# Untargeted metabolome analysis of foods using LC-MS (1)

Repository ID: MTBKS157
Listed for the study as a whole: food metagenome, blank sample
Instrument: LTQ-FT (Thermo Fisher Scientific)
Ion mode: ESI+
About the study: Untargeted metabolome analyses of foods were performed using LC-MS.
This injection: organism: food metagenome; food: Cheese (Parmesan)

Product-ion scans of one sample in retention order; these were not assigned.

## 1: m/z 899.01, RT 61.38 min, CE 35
BIG PEAKS, 50-100%: 810.53 | MID-SIZE PEAKS, 10-50%: 667.65, 733.23, 760.04, 805.76, 811.38, 820.90, 835.15, 836.49, 865.30, 870.42, 881.25, 883.12, 884.74

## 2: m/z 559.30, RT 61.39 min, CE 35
BIG PEAKS, 50-100%: 280.27, 540.66, 549.74 | MID-SIZE PEAKS, 10-50%: 165.99, 260.39, 297.46, 332.31, 424.20, 453.39, 505.93, 523.31, 531.66, 541.51, 550.98

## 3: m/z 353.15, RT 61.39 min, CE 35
BIG PEAKS, 50-100%: 335.18 | MID-SIZE PEAKS, 10-50%: 307.14 | SMALL PEAKS, 0-10%: 166.12, 292.21

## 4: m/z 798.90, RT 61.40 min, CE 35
BIG PEAKS, 50-100%: 734.33, 739.09, 740.28, 745.26, 779.06, 785.81, 786.77, 788.40 | MID-SIZE PEAKS, 10-50%: 405.87, 550.47, 701.42

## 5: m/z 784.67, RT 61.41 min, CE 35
BIG PEAKS, 50-100%: 550.35, 745.43, 752.87, 753.80, 767.07 | MID-SIZE PEAKS, 10-50%: 405.79, 682.64, 722.86, 769.58, 770.67, 771.84, 774.53, 775.25, 777.33

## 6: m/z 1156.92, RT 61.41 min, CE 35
BIG PEAKS, 50-100%: 963.27, 971.17, 1037.94 | MID-SIZE PEAKS, 10-50%: 530.80, 682.62, 767.78, 785.34, 791.47, 956.15, 1027.59, 1028.65, 1100.18, 1139.57 | SMALL PEAKS, 0-10%: 786.90

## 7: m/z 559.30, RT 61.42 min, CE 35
BIG PEAKS, 50-100%: 535.75, 541.45 | MID-SIZE PEAKS, 10-50%: 259.11, 297.56, 395.39, 409.78, 429.64, 435.32, 438.37, 511.48, 515.46, 522.87, 540.36, 550.55

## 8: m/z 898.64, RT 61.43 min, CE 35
BIG PEAKS, 50-100%: 810.46, 881.13 | MID-SIZE PEAKS, 10-50%: 811.67, 834.95, 843.29, 848.66, 862.42, 864.37, 865.22, 868.91, 869.82, 874.75, 881.98, 882.94

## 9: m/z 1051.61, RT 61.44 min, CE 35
BIG PEAKS, 50-100%: 965.89, 1003.37, 1011.86 | MID-SIZE PEAKS, 10-50%: 538.46, 645.44, 691.20, 812.21, 864.64, 903.86, 938.57, 951.31, 953.56, 1005.46, 1013.93

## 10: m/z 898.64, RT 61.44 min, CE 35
BIG PEAKS, 50-100%: 810.58 | MID-SIZE PEAKS, 10-50%: 748.77, 785.51, 806.54, 811.64, 831.51, 864.81, 868.27, 881.49, 882.92

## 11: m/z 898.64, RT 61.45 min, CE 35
BIG PEAKS, 50-100%: 810.65, 879.09, 881.58 | MID-SIZE PEAKS, 10-50%: 811.59, 820.86, 835.23, 847.88, 857.57, 862.09, 864.73, 869.53, 882.72, 884.54, 887.50

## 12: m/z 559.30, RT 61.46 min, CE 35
BIG PEAKS, 50-100%: 423.25, 440.31, 487.80, 540.35, 541.27 | MID-SIZE PEAKS, 10-50%: 294.06, 308.21, 418.31, 427.24, 471.88, 473.20, 517.88, 542.24, 550.76

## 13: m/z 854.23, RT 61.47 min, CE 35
BIG PEAKS, 50-100%: 810.59, 811.55, 837.69, 842.58 | MID-SIZE PEAKS, 10-50%: 652.48, 726.56, 770.17, 809.13, 809.82, 818.25, 840.54

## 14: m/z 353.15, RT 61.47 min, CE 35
BIG PEAKS, 50-100%: 335.16 | MID-SIZE PEAKS, 10-50%: 307.16 | SMALL PEAKS, 0-10%: 166.02

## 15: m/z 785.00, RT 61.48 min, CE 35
BIG PEAKS, 50-100%: 745.46, 764.42, 768.66, 772.41, 773.86 | MID-SIZE PEAKS, 10-50%: 406.08, 667.69, 711.49, 737.55, 739.75, 756.35, 761.62, 767.06, 770.70

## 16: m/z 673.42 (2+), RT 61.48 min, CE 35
BIG PEAKS, 50-100%: 616.89, 624.02 | MID-SIZE PEAKS, 10-50%: 567.44, 574.43, 659.56, 711.53 | SMALL PEAKS, 0-10%: 518.01, 560.48, 602.90, 635.47, 650.83, 654.50, 824.59, 1044.86

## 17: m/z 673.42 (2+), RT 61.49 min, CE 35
BIG PEAKS, 50-100%: 616.94, 623.90 | MID-SIZE PEAKS, 10-50%: 567.44, 574.36, 635.50, 659.61, 711.46 | SMALL PEAKS, 0-10%: 602.97, 624.57, 654.37, 864.55, 921.56, 923.72, 936.53

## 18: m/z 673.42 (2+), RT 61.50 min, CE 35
BIG PEAKS, 50-100%: 617.14, 624.16 | MID-SIZE PEAKS, 10-50%: 567.63, 574.58, 659.66 | SMALL PEAKS, 0-10%: 522.56, 610.03, 635.38, 651.26, 654.51, 711.45, 712.54, 936.52, 1044.75

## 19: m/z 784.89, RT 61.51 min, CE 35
BIG PEAKS, 50-100%: 745.41, 755.26, 761.01, 766.97, 772.15, 773.29, 774.68 | MID-SIZE PEAKS, 10-50%: 742.94, 758.54, 762.16, 769.45

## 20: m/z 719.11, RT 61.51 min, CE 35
BIG PEAKS, 50-100%: 707.47, 709.10 | MID-SIZE PEAKS, 10-50%: 406.48, 704.57, 705.50, 709.83 | SMALL PEAKS, 0-10%: 550.60, 673.61, 682.55, 683.60, 684.54, 695.07, 701.44, 706.17

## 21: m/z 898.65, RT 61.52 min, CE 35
BIG PEAKS, 50-100%: 810.68, 821.24, 859.15, 865.24, 874.64, 880.50, 883.52

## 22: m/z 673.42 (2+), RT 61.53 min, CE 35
BIG PEAKS, 50-100%: 616.98, 624.05 | MID-SIZE PEAKS, 10-50%: 567.49, 574.45, 659.60 | SMALL PEAKS, 0-10%: 518.00, 522.65, 635.49, 650.82, 654.55, 711.59, 726.34, 1022.67, 1044.79

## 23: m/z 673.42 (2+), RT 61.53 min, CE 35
BIG PEAKS, 50-100%: 617.09, 624.15 | MID-SIZE PEAKS, 10-50%: 567.43, 659.80 | SMALL PEAKS, 0-10%: 518.21, 522.48, 574.60, 603.02, 610.08, 635.36, 654.60, 711.54, 712.53, 824.67

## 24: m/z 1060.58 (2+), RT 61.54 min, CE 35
BIG PEAKS, 50-100%: 925.56, 1043.17, 1195.64, 1933.86, 1945.51, 1976.09 | MID-SIZE PEAKS, 10-50%: 583.52, 725.34, 908.55, 1038.95, 1039.79, 1190.10, 1395.74, 1998.45

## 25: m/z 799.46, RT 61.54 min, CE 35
BIG PEAKS, 50-100%: 739.20, 765.41, 769.71, 771.32, 779.27, 781.39, 783.62, 784.86, 785.53, 788.07

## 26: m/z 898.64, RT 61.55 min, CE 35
BIG PEAKS, 50-100%: 810.42, 864.53, 869.59, 883.16, 887.53 | MID-SIZE PEAKS, 10-50%: 811.43, 815.60, 858.24, 863.07, 871.22, 874.98, 878.75, 880.69, 884.81

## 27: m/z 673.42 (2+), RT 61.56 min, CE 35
BIG PEAKS, 50-100%: 617.15, 623.96, 624.56 | MID-SIZE PEAKS, 10-50%: 567.55, 574.59, 635.57, 659.50, 660.13, 711.52 | SMALL PEAKS, 0-10%: 610.18, 651.13, 824.53, 921.62, 1044.71

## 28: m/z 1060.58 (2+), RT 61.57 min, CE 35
BIG PEAKS, 50-100%: 1897.51, 1967.90 | MID-SIZE PEAKS, 10-50%: 1038.20, 1135.89, 1174.71, 1842.99, 1939.89, 1950.77, 1953.16, 1976.58, 1988.50, 1990.23 | SMALL PEAKS, 0-10%: 1027.90, 1890.17

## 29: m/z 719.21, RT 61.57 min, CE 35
BIG PEAKS, 50-100%: 707.42, 709.15 | MID-SIZE PEAKS, 10-50%: 685.68, 692.60, 700.38, 704.67, 705.33, 708.28, 709.96 | SMALL PEAKS, 0-10%: 405.86, 526.27, 694.51, 696.20, 706.18

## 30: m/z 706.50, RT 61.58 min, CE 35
BIG PEAKS, 50-100%: 694.96 | MID-SIZE PEAKS, 10-50%: 406.17, 501.56, 691.62, 692.77, 694.17
